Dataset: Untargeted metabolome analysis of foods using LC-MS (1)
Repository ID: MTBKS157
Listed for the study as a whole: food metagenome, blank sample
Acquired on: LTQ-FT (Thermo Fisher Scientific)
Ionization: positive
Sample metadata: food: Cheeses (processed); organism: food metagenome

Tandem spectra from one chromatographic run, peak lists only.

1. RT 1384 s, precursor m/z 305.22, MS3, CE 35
262.1689, 100
288.2595, 54
190.0966, 20
259.1798, 19
158.0774, 15
111.9880, 4
140.0638, 4
244.1270, 4
242.1380, 4
246.2026, 3

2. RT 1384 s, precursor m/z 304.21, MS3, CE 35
287.3060, 100
245.2371, 96
262.2383, 94
244.3186, 47
288.1576, 37
276.3330, 14
259.1581, 12
286.6621, 11
158.0974, 7
216.1888, 4
112.0854, 4
270.5186, 2
73.0705, 2
269.8644, 2

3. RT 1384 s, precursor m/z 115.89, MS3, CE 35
69.8491, 100

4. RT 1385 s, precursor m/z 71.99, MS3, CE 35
54.3433, 100

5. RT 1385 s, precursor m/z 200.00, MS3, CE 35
177.1179, 100
190.8564, 21
178.9510, 3

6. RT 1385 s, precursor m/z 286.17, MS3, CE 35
269.2149, 100
227.1579, 53
226.0537, 27
208.0925, 22
251.1720, 14
268.2201, 14
209.0483, 6
157.2446, 5
252.1201, 5
244.1250, 4

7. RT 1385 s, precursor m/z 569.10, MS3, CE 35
560.2986, 100
244.1872, 60
330.2976, 50
496.4995, 38
447.4431, 31
495.8881, 30
546.2795, 22
505.3407, 12
561.0602, 10
547.4538, 8
487.6011, 7
357.2479, 5
331.2565, 5
552.0838, 5
501.0297, 5
542.5732, 5
361.5433, 4
458.4051, 4
227.0215, 4
481.8700, 3
512.9269, 3
425.1034, 3
536.7155, 3
245.1113, 3
470.6550, 3
520.3947, 3
466.1146, 2
548.8605, 2
436.3865, 2
199.3383, 2
313.4272, 2

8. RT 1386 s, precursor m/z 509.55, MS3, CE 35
404.4352, 100
500.6556, 96
244.0032, 57
436.3670, 48
476.1462, 41
492.3492, 29
405.0935, 24
227.3728, 15
183.2460, 13

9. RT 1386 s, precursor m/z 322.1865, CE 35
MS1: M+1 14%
305.2058, 100
304.3298, 29
175.1497, 20
263.1555, 15
190.0839, 13
287.1995, 11
157.0116, 9
262.2411, 6
158.1086, 5
288.1594, 5
139.9920, 3

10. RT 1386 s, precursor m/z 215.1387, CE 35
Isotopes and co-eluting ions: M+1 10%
115.9301, 100

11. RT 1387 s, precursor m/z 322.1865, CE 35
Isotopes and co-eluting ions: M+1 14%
306.2927, 100
305.2460, 59
175.0580, 17
264.2181, 15
263.1987, 15
288.1630, 10
157.0202, 9
191.0776, 8
190.0317, 8
158.0374, 8
176.1428, 7
139.9981, 3
287.1617, 3
246.1401, 3
262.1497, 3
159.0392, 2
245.1422, 2

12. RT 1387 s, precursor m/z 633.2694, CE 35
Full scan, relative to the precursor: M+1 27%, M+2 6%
487.1885, 100
469.1495, 81
615.2562, 65
451.2379, 19
441.0315, 17
356.2339, 16
374.2358, 14
260.2392, 14
423.2623, 12
597.2103, 11
459.2418, 11
243.0179, 8
389.3271, 3
598.3259, 3
358.2248, 2
616.2193, 2

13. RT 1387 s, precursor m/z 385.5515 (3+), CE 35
456.4949, 100
370.6728, 60
337.0942, 37
504.8717, 29
431.8744, 22
373.9550, 22
447.5897, 21
513.3620, 15
509.3722, 14
505.5034, 13
244.2049, 13
500.9337, 12
342.6496, 11
507.2066, 11
496.1704, 11
327.7253, 11
470.0721, 10
513.9857, 9
569.3195, 8
348.4234, 8
510.0300, 7
227.0795, 7
464.1671, 7
298.2567, 6
341.6312, 5
331.2360, 4
560.6901, 4
569.9665, 4
520.9609, 4
512.1973, 3
146.9574, 3
774.4799, 3
376.0228, 3
436.2852, 3
364.8996, 2
507.9062, 2

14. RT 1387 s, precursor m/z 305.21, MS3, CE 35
262.1486, 100
288.1722, 50
190.1220, 20
158.0368, 19
259.1024, 19
287.5031, 8
242.0658, 5
112.0428, 4
140.0070, 4
114.9674, 4
245.1834, 4
216.1881, 3

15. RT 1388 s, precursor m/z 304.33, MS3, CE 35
262.2152, 100
288.2494, 43
245.1550, 42
287.2182, 35
259.1251, 23
158.0455, 16
244.1496, 12
270.1837, 7
242.2092, 6
115.0382, 4

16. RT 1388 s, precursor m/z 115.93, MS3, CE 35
69.8721, 100

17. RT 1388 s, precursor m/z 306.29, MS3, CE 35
263.2159, 100
289.2613, 52
260.2797, 16
191.0418, 14
262.2152, 12
190.0415, 9
159.1681, 9
158.0588, 7
288.0902, 3
243.2612, 2
112.1370, 2
245.1930, 2

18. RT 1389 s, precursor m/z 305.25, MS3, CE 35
288.1764, 100
263.2097, 86
262.1339, 85
246.1685, 57
289.1972, 49
260.2931, 21
245.2584, 15
189.9779, 11
158.1119, 11
259.1154, 10
244.6306, 6
112.0703, 6
158.8998, 5
217.2541, 4
120.1986, 3
277.2864, 3
243.4725, 3
114.8483, 2
216.1090, 2
218.0960, 2
116.1511, 2

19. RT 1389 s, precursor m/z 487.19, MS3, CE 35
469.2551, 100
451.0818, 34
243.1595, 22
423.2079, 14
356.2423, 12
459.3703, 11
245.1981, 10
358.1687, 5
374.1295, 4
227.0635, 4
441.0101, 4
354.5328, 2
424.2521, 2

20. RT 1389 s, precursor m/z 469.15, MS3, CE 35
451.0413, 100
423.2754, 74
243.1461, 41
441.1471, 24
356.1337, 16
197.0821, 6
227.2602, 5
224.6339, 2

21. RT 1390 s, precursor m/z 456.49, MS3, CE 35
447.5318, 100
388.0041, 16
438.8233, 8
448.4200, 4
235.1678, 4
439.4861, 3
330.3429, 2

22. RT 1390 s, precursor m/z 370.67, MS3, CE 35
337.1256, 100
342.3469, 34
343.1083, 17
364.5319, 13
362.4750, 13
283.2040, 11
327.5629, 7
302.1319, 6
328.1745, 5
349.7870, 4
317.3189, 4
345.0928, 4
353.1701, 3
353.8169, 3
316.2454, 3

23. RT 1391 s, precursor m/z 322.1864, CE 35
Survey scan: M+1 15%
306.2115, 100
305.2508, 78
175.0970, 21
263.1924, 19
190.0678, 14
157.0715, 12
264.2147, 12
158.0361, 11
288.2077, 10
191.0689, 10
176.0775, 8
287.2605, 6
289.2707, 4
139.9862, 4
245.1617, 3
159.0602, 2

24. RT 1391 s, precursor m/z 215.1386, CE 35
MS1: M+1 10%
115.9386, 100

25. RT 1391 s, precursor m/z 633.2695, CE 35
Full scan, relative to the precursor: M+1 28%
487.2552, 100
469.2317, 61
615.3015, 60
451.0857, 22
374.1219, 20
356.1106, 14
459.2009, 11
441.0604, 10
260.2797, 10
423.2233, 9
243.1489, 9
597.2228, 8
389.2913, 5
579.1708, 3
584.2126, 3
616.4670, 2
598.4614, 2

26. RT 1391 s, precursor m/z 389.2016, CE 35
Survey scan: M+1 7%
371.1744, 100
146.9976, 16
380.3261, 7
353.2766, 4
130.0308, 2

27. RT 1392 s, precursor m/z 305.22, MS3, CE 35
262.1631, 100
288.1638, 46
158.1573, 23
190.0482, 22
259.1134, 17
242.1438, 6
140.0701, 4
245.1472, 3
112.0220, 2
114.9279, 2

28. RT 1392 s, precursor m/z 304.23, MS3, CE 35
287.1203, 100
245.1786, 84
262.1828, 65
288.2326, 39
244.1802, 26
259.2343, 11
158.1456, 11
270.0652, 9
276.2831, 5
216.2125, 5
112.1302, 4
139.9436, 3

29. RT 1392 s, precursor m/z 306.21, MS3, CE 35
263.1847, 100
289.2401, 47
260.2748, 17
262.2469, 11
191.0415, 10
158.0358, 9
159.1064, 9
190.0931, 9
243.2584, 6
259.3618, 5
246.1036, 4
245.2150, 4
112.0347, 3
140.0794, 2
288.1255, 2
202.2563, 2

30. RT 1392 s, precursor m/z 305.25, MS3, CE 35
288.2191, 100
262.1666, 95
263.2690, 56
246.2191, 53
289.1979, 31
158.0749, 22
245.1566, 19
190.1652, 14
259.2625, 12
260.2772, 12
244.2764, 6
139.9527, 5
277.2851, 4
112.0298, 3
217.1024, 3
243.2013, 3
114.7661, 2
201.1360, 2

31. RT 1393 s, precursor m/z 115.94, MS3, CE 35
69.8595, 100

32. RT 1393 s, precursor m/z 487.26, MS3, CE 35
469.2650, 100
451.1555, 36
243.1313, 26
423.1194, 13
356.1049, 12
441.0800, 9
459.0426, 6
374.1393, 3
245.2527, 2

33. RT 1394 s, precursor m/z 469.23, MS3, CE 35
423.2160, 100
451.1162, 90
243.1097, 44
355.9830, 31
441.2588, 14
440.6455, 11
245.1466, 7
356.8854, 7
197.0838, 4
180.1335, 2

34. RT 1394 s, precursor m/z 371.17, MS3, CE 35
147.1026, 100
130.0464, 46
353.2119, 16
225.1027, 4
294.5089, 3
129.0314, 3

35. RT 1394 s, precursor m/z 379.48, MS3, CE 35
358.3619, 100
294.1029, 64
357.7237, 55
329.9697, 43
246.2075, 37
294.7722, 30
370.7008, 14
356.0821, 13
171.2001, 11
321.4313, 8
147.0699, 7
262.4383, 6
247.2342, 6
284.9698, 5
337.0634, 4
356.7177, 4
285.7202, 4
283.1476, 3
299.6645, 3
212.9025, 3
362.4010, 3
344.0245, 3
252.7232, 3
342.2800, 2
228.9271, 2

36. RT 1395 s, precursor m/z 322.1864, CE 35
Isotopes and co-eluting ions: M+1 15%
306.2478, 100
305.3313, 83
175.1075, 19
263.2021, 19
264.2545, 15
288.2164, 13
190.0830, 11
176.1698, 10
158.0429, 10
191.1490, 10
157.0308, 9
289.2457, 4
287.2020, 4
140.0009, 3
159.0423, 3

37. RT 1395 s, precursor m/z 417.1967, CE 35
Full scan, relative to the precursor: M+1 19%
203.0457, 100
304.2729, 23
400.3037, 16
399.1482, 15
286.2401, 8
407.7018, 7
408.4740, 5
287.1068, 3
269.1511, 3
157.1358, 2
381.3246, 2

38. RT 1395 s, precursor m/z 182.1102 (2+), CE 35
165.0333, 100
136.0592, 14
163.9670, 6
154.1143, 3
158.9494, 2

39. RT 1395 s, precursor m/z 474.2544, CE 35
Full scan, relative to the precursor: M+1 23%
457.1726, 100
246.0698, 99
343.1294, 67
342.1321, 60
247.1868, 58
229.0905, 36
325.0722, 27
456.1648, 27
230.0634, 22
324.0964, 17
440.1673, 15
458.3393, 13
439.2190, 11
297.0130, 6
228.2414, 5
298.3264, 4
201.0186, 3
466.1096, 3
210.9770, 2
328.2106, 2

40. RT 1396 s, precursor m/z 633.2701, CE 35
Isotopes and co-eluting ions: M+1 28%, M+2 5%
487.2775, 100
469.1243, 65
615.3365, 64
451.2025, 26
374.2289, 20
423.2888, 11
356.1749, 10
243.1205, 8
260.0766, 7
440.7168, 6
459.1996, 4
441.3855, 3
597.0956, 3
389.1461, 3
418.9131, 3
579.0201, 3
588.2731, 2
597.8275, 2
584.3875, 2
